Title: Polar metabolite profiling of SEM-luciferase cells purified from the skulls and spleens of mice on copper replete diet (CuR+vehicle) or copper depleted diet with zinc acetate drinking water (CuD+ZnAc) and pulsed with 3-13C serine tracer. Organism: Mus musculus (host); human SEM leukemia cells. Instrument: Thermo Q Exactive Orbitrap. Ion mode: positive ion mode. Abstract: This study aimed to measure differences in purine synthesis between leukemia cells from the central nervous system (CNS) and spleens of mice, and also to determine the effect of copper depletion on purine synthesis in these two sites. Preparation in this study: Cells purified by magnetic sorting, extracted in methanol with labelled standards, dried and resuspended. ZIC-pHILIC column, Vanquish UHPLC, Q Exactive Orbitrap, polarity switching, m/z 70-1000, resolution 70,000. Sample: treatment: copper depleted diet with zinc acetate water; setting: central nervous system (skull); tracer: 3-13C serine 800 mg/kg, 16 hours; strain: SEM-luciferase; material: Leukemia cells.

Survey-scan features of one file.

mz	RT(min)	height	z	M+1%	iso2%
196.071	7.55	3.5e5	-	-	-
664.082	7.55	2.8e5	-	-	-
230.182	7.56	1.4e6	-	-	-
100.112	7.56	1.3e6	-	-	-
181.037	7.56	8.9e5	-	-	-
553.024	7.56	8.5e5	-	-	-
84.044	7.56	7.8e5	-	-	-
872.047	7.56	5.2e5	-	-	-
112.039	7.56	4.4e5	-	-	-
351.142	7.58	1.5e6	-	-	-
450.022	7.58	1.3e6	-	-	-
377.031	7.58	6.9e5	-	-	-
79.006	7.58	4.5e5	-	-	-
411.099	7.60	1.1e6	-	-	-
607.024	7.60	1.1e6	-	-	-
86.096	7.60	9.9e5	-	-	-
662.026	7.60	7.6e5	-	-	-
658.032	7.60	6.0e5	-	-	-
79.451	7.60	5.2e5	-	-	-
656.035	7.60	4.6e5	-	-	-
70.065	7.60	4.1e5	-	-	-
723.018	7.60	3.5e5	-	-	-
332.081	7.62	8.4e5	-	-	-
79.671	7.62	3.9e5	-	-	-
247.967	7.64	7.9e5	-	-	-
413.098	7.64	7.3e5	-	-	-
721.021	7.66	1.4e6	-	-	-
258.072	7.66	1.1e6	-	-	-
523.165	7.66	1.0e6	-	-	-
344.025	7.66	9.4e5	-	-	-
660.029	7.66	8.4e5	-	-	-
122.069	7.66	8.1e5	-	-	-
164.084	7.66	7.2e5	-	-	-
79.227	7.66	6.2e5	-	-	-
79.449	7.66	6.0e5	-	-	-
874.044	7.66	5.6e5	-	-	-
363.069	7.66	4.6e5	-	-	-
556.020	7.66	4.4e5	-	-	-
115.050	7.68	1.0e6	-	-	-
111.055	7.68	8.3e5	-	-	-
72.055	7.68	7.8e5	-	-	-
458.097	7.68	5.9e5	-	-	-
166.026	7.68	5.3e5	-	-	-
361.071	7.70	1.1e6	-	-	-
71.073	7.70	9.8e5	-	-	-
87.055	7.70	7.2e5	-	-	-
87.079	7.70	7.0e5	-	-	-
499.186	7.70	5.6e5	-	-	-
369.043	7.70	5.4e5	-	-	-
98.984	7.72	1.6e6	-	-	-
157.073	7.72	1.4e6	-	-	-
86.096	7.72	1.2e6	-	-	-
132.084	7.72	1.1e6	-	-	-
385.134	7.72	9.6e5	-	-	-
121.062	7.72	7.2e5	-	-	-
168.068	7.72	7.1e5	-	-	-
240.095	7.72	7.0e5	-	-	-
91.713	7.72	6.7e5	-	-	-
603.031	7.72	5.3e5	-	-	-
367.047	7.74	1.3e6	-	-	-
405.187	7.74	1.2e6	-	-	-
156.083	7.74	8.1e5	-	-	-
71.072	7.74	6.4e5	-	-	-
166.062	7.74	6.0e5	-	-	-
343.148	7.76	1.3e6	-	-	-
432.118	7.76	1.1e6	-	-	-
318.063	7.76	8.1e5	-	-	-
230.091	7.76	7.3e5	-	-	-
261.597	7.76	5.9e5	-	-	-
212.210	7.76	5.3e5	-	-	-
258.149	7.77	9.3e5	-	-	-
376.099	7.77	5.3e5	-	-	-
190.129	7.79	1.5e6	-	-	-
251.118	7.79	1.0e6	-	-	-
156.069	7.79	5.5e5	-	-	-
101.016	7.79	4.3e5	-	-	-
84.044	7.81	1.2e6	-	-	-
123.988	7.81	1.1e6	-	-	-
761.556	7.81	8.0e5	-	-	-
184.180	7.81	7.2e5	-	-	-
208.062	7.81	5.5e5	-	-	-
204.121	7.81	4.1e5	-	-	-
169.169	7.81	3.7e5	-	-	-
97.027	7.81	3.5e5	-	-	-
257.056	7.83	1.6e6	-	-	-
612.137	7.83	1.4e6	-	-	-
283.101	7.83	1.1e6	-	-	-
298.076	7.83	1.0e6	-	-	-
288.005	7.83	1.0e6	-	-	-
361.071	7.83	9.7e5	-	-	-
258.047	7.83	8.6e5	-	-	-
412.367	7.83	7.1e5	-	-	-
296.054	7.83	6.6e5	-	-	-
332.024	7.83	6.6e5	-	-	-
333.022	7.83	4.0e5	-	-	-
118.122	7.83	3.8e5	-	-	-
74.014	7.83	3.6e5	-	-	-
188.175	7.85	1.4e6	-	-	-
244.185	7.85	9.7e5	-	-	-
400.232	7.85	4.3e5	-	-	-
150.057	7.85	4.3e5	-	-	-
441.105	7.85	4.2e5	-	-	-
460.177	7.85	3.8e5	-	-	-
329.027	7.85	3.7e5	-	-	-
358.055	7.85	2.6e5	-	-	-
131.081	7.87	9.8e5	-	-	-
688.080	7.87	8.6e5	-	-	-
158.164	7.87	7.3e5	-	-	-
258.076	7.87	7.1e5	-	-	-
91.052	7.87	7.1e5	-	-	-
488.205	7.87	5.5e5	-	-	-
178.058	7.87	5.4e5	-	-	-
810.569	7.87	4.5e5	-	-	-
377.147	7.87	4.0e5	-	-	-
227.208	7.87	3.4e5	-	-	-
143.994	7.87	3.3e5	-	-	-
544.140	7.87	2.9e5	-	-	-
351.142	7.87	2.7e5	-	-	-
94.062	7.89	1.6e6	-	-	-
346.093	7.89	9.4e5	-	-	-
146.081	7.89	4.7e5	-	-	-
482.375	7.89	4.2e5	-	-	-
302.052	7.89	3.7e5	-	-	-
144.065	7.89	2.8e5	-	-	-
171.095	7.89	2.2e5	-	-	-
100.112	7.91	1.3e6	-	-	-
371.023	7.91	1.2e6	-	-	-
377.031	7.91	7.4e5	-	-	-
687.114	7.91	7.1e5	-	-	-
323.967	7.91	6.5e5	-	-	-
649.431	7.91	6.4e5	-	-	-
410.352	7.91	6.0e5	1	33	-
172.132	7.91	5.2e5	-	-	-
160.060	7.91	3.8e5	-	-	-
170.117	7.91	2.7e5	-	-	-
723.480	7.91	2.6e5	-	-	-
119.085	7.91	2.6e5	-	-	-
526.107	7.91	2.5e5	-	-	-
621.406	7.91	2.3e5	-	-	-
231.093	7.93	7.6e5	-	-	-
72.080	7.93	5.7e5	-	-	-
428.359	7.93	5.0e5	-	-	-
195.122	7.93	4.5e5	-	-	-
200.164	7.93	4.0e5	-	-	-
286.239	7.93	4.0e5	-	-	-
221.000	7.93	3.4e5	-	-	-
302.232	7.93	3.2e5	-	-	-
176.091	7.93	2.4e5	-	-	-
166.085	7.95	6.4e5	-	-	-
116.106	7.95	5.6e5	-	-	-
73.076	7.95	5.2e5	-	-	-
98.984	7.95	4.1e5	-	-	-
234.072	7.95	3.1e5	-	-	-
518.223	7.95	3.1e5	-	-	-
164.091	7.95	3.1e5	-	-	-
300.190	7.95	2.8e5	-	-	-
276.186	7.95	2.7e5	-	-	-
214.178	7.95	2.6e5	-	-	-
702.098	7.96	8.7e5	1	33	-
605.138	7.96	8.6e5	1	36	-
329.131	7.96	3.3e5	-	-	-
128.070	7.96	3.1e5	-	-	-
315.056	7.96	2.3e5	-	-	-
272.164	7.96	2.2e5	-	-	-
570.424	7.96	2.2e5	-	-	-
398.088	7.98	1.1e6	-	-	-
141.138	7.98	8.7e5	-	-	-
367.131	7.98	8.0e5	-	-	-
717.081	7.98	7.3e5	-	-	-
406.100	7.98	5.8e5	-	-	-
419.059	7.98	5.5e5	-	-	-
488.328	7.98	5.2e5	-	-	-
171.137	7.98	5.1e5	-	-	-
145.169	7.98	5.0e5	-	-	-
680.447	7.98	4.4e5	-	-	-
394.331	7.98	4.0e5	-	-	-
392.015	7.98	3.8e5	-	-	-
663.419	7.98	3.8e5	-	-	-
708.174	7.98	3.5e5	-	-	-
438.195	7.98	3.3e5	-	-	-
202.179	7.98	3.1e5	-	-	-
384.130	7.98	3.0e5	-	-	-
458.281	7.98	2.9e5	-	-	-
154.100	7.98	2.7e5	-	-	-
154.049	7.98	2.6e5	-	-	-
380.148	7.98	2.5e5	-	-	-
189.086	7.98	1.9e5	-	-	-
250.068	7.98	1.9e5	-	-	-
386.007	8.00	8.7e5	-	-	-
723.158	8.00	6.9e5	-	-	-
228.108	8.00	6.9e5	-	-	-
559.125	8.00	6.0e5	-	-	-
426.025	8.00	5.6e5	-	-	-
445.357	8.00	5.2e5	-	-	-
664.426	8.00	5.2e5	1	34	-
239.144	8.00	4.9e5	-	-	-
119.035	8.00	3.0e5	-	-	-
211.167	8.00	2.6e5	-	-	-
87.016	8.00	2.5e5	-	-	-
344.212	8.00	2.3e5	-	-	-
